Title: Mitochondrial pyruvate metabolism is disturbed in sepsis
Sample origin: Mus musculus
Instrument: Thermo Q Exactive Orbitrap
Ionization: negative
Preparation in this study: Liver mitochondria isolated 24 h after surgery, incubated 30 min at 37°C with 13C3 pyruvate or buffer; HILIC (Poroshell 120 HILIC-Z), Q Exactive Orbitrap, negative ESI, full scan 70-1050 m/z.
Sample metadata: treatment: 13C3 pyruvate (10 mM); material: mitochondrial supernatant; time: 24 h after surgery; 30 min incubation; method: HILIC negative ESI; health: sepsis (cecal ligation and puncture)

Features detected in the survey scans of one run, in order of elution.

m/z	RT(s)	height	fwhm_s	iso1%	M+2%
179.073	399	8.9e5	7	-	-
273.031	399	6.1e5	7	-	-
139.080	399	4.7e5	5	-	-
138.074	399	4.1e5	6	-	-
156.087	400	4.3e5	7	-	-
155.079	400	3.4e5	7	-	-
113.024	400	1.8e6	17	-	-
98.061	401	5.2e5	202	-	-
113.024	406	1.7e6	5	-	-
115.921	408	3.8e6	20	-	-
308.206	410	3.3e5	178	-	-
271.939	416	5.9e6	112	-	-
221.957	416	2.7e6	126	-	-
177.968	416	2.1e6	129	-	-
303.960	416	1.7e6	140	-	-
174.954	416	1.1e6	129	-	-
184.896	416	1.1e6	160	-	-
183.898	416	5.5e5	111	-	-
288.898	416	3.6e5	155	-	-
316.120	419	7.7e5	221	-	-
308.170	420	3.5e5	165	-	-
302.962	423	1.1e6	124	-	-
115.921	424	4.2e6	16	-	-
229.929	432	3.2e5	130	-	-
140.986	434	7.2e5	204	-	-
187.010	442	3.5e5	173	-	-
132.067	442	5.9e5	192	-	-
115.921	443	5.3e6	20	-	-
140.108	443	2.8e6	252	-	-
306.191	446	4.4e5	206	-	-
384.965	449	3.2e5	138	-	-
262.165	455	1.1e6	205	-	-
280.175	455	6.8e5	193	-	-
234.969	455	3.6e5	75	-	-
207.952	456	7.8e5	160	-	-
385.962	457	3.7e5	137	-	-
115.921	460	6.0e6	14	-	-
115.921	464	6.2e6	5	-	-
368.152	466	5.7e5	141	-	-
103.040	476	9.0e6	42	-	-
117.929	477	3.4e6	98	-	-
96.970	477	3.4e6	59	-	-
75.009	477	2.9e6	105	-	-
115.921	477	8.4e6	14	-	-
217.002	477	8.0e6	114	-	-
208.950	477	5.6e6	111	-	-
322.185	477	1.7e6	218	-	-
318.227	478	1.2e6	85	-	-
338.199	481	5.5e5	109	-	-
234.969	483	3.4e5	16	-	-
354.175	484	3.8e5	203	-	-
338.141	484	4.4e5	73	-	-
345.274	484	3.4e5	66	-	-
159.122	485	6.0e5	89	-	-
115.921	485	8.9e6	6	-	-
113.024	485	2.3e6	123	-	-
161.894	487	3.8e5	51	-	-
234.969	488	3.7e5	18	-	-
301.126	489	3.5e5	104	-	-
158.119	492	7.0e6	49	-	-
212.075	492	6.8e6	110	-	-
188.129	493	4.4e5	133	-	-
115.921	495	1.0e7	5	-	-
156.998	496	5.5e5	99	-	-
234.981	496	3.3e5	127	-	-
134.047	498	3.3e5	8	-	-
326.109	498	3.7e5	7	-	-
301.129	499	4.3e5	94	-	-
300.126	501	3.8e6	130	-	-
234.872	501	5.2e5	55	-	-
178.973	502	9.1e5	75	-	-
221.955	502	8.3e5	144	-	-
238.869	502	5.9e5	48	-	-
172.958	502	1.7e6	86	-	-
156.001	502	7.8e5	100	-	-
202.145	504	3.7e5	32	-	-
283.027	506	9.3e5	75	-	-
232.978	506	3.1e5	57	-	-
280.167	506	3.0e5	62	-	-
172.134	508	8.6e5	34	-	-
240.121	508	7.1e5	78	-	-
234.981	508	3.3e5	12	-	-
239.871	509	3.1e5	56	-	-
240.870	509	8.3e5	58	-	-
156.991	511	9.5e5	90	-	-
242.872	511	3.2e5	60	-	-
234.969	511	3.7e5	18	-	-
236.991	512	5.4e5	110	-	-
176.960	512	3.7e5	108	-	-
216.853	512	3.0e5	34	-	-
117.929	513	4.5e6	49	8	-
161.914	513	7.7e5	31	-	-
134.895	513	4.2e5	28	-	-
234.981	513	3.7e5	21	-	-
295.910	513	3.4e5	93	-	-
399.978	514	1.7e6	85	-	-
401.129	514	9.7e5	87	-	-
335.077	514	9.0e5	82	-	-
218.006	514	7.0e5	92	-	-
381.007	514	3.3e5	72	-	-
236.870	514	3.3e5	55	-	-
213.908	515	1.0e6	122	-	-
237.871	515	5.5e5	53	-	-
154.947	515	3.5e5	65	-	-
223.019	516	3.0e6	87	7	-
153.056	516	1.6e6	139	-	-
299.005	516	1.5e6	86	-	-
157.012	516	1.2e6	24	-	-
305.022	516	9.8e5	66	-	-
175.962	516	8.4e5	145	-	-
139.038	516	6.0e5	39	-	-
203.023	516	5.9e5	79	-	-
188.017	516	4.0e5	34	-	-
171.986	516	3.7e5	27	-	-
194.906	516	3.7e5	31	-	-
234.970	516	3.6e5	4	-	-
249.977	516	3.2e5	177	-	-
201.038	517	3.2e5	25	-	-
106.918	517	3.0e5	62	-	-
435.946	518	4.6e5	129	-	-
261.028	518	4.1e5	41	-	-
213.038	519	4.9e5	36	-	-
235.978	520	3.5e6	172	19	-
169.012	520	2.0e6	46	-	-
237.950	520	9.9e5	39	-	-
400.976	520	6.1e5	95	-	-
317.980	520	5.9e5	107	-	-
199.059	520	5.5e5	36	-	-
481.982	520	4.3e5	60	-	-
319.952	520	4.2e5	35	-	-
300.983	520	3.8e5	40	-	-
218.958	520	3.4e5	70	-	-
217.002	521	9.9e6	50	-	-
201.025	521	3.9e6	164	7	-
143.991	521	1.2e6	50	-	-
318.978	521	8.7e5	90	-	-
240.968	521	7.8e5	126	-	-
183.027	521	5.9e5	50	-	-
393.962	521	4.9e5	162	-	-
222.953	521	4.4e5	118	-	-
320.970	521	4.1e5	111	-	-
223.950	521	3.2e5	113	-	-
272.952	521	3.0e5	23	-	-
208.950	521	6.8e6	49	-	-
185.043	521	4.1e6	54	-	-
290.952	521	1.1e6	131	-	-
190.949	521	1.1e6	21	-	-
267.045	521	4.7e5	45	-	-
192.955	521	4.7e5	43	-	-
143.021	522	4.0e5	69	-	-
345.970	522	3.6e5	30	-	-
177.958	522	3.3e5	131	-	-
318.973	522	2.7e6	125	-	-
320.949	522	4.4e5	34	-	-
146.966	522	3.2e5	28	-	-
271.939	523	6.0e6	49	-	-
238.968	523	3.1e6	171	-	-
90.924	523	3.8e5	47	-	-
102.056	523	3.7e5	150	-	-
186.046	523	3.0e5	44	-	-
316.977	524	7.1e6	125	-	-
94.981	524	3.0e6	87	-	-
218.980	524	1.6e6	51	-	-
219.978	524	1.6e6	47	-	-
191.947	524	1.1e6	23	-	-
270.942	524	1.0e6	153	-	-
220.976	524	6.8e5	41	-	-
233.994	524	6.6e5	40	-	-
238.947	524	6.5e5	41	-	-
212.910	524	5.3e5	116	-	-
108.996	524	5.0e5	40	-	-
199.028	524	4.8e5	48	-	-
191.984	524	4.7e5	61	-	-
192.945	524	4.4e5	21	-	-
291.988	524	4.4e5	89	-	-
205.963	524	3.7e5	66	-	-
202.949	524	3.5e5	40	-	-
272.937	524	3.4e5	34	-	-
398.981	524	1.4e6	106	-	-
262.970	524	8.9e5	37	-	-
361.003	524	4.0e5	40	-	-
344.972	524	3.2e5	38	-	-
91.921	524	3.2e5	132	-	-
89.926	525	6.8e5	155	-	-
239.945	525	4.3e5	46	-	-
412.932	525	4.0e5	158	-	-
264.965	525	3.2e5	36	-	-
301.980	525	5.2e5	36	-	-
334.079	525	4.9e5	85	-	-
238.975	525	3.1e5	124	-	-
392.963	525	3.0e5	158	-	-
368.152	526	1.2e6	8	-	-
237.971	526	9.2e5	156	-	-
263.968	526	6.2e5	41	-	-
279.001	526	5.2e5	47	-	-
410.936	526	3.5e5	160	-	-
169.051	527	3.7e5	82	-	-
99.009	528	1.5e6	192	-	-
127.001	528	4.7e6	270	3	-
209.004	528	3.7e5	70	-	-
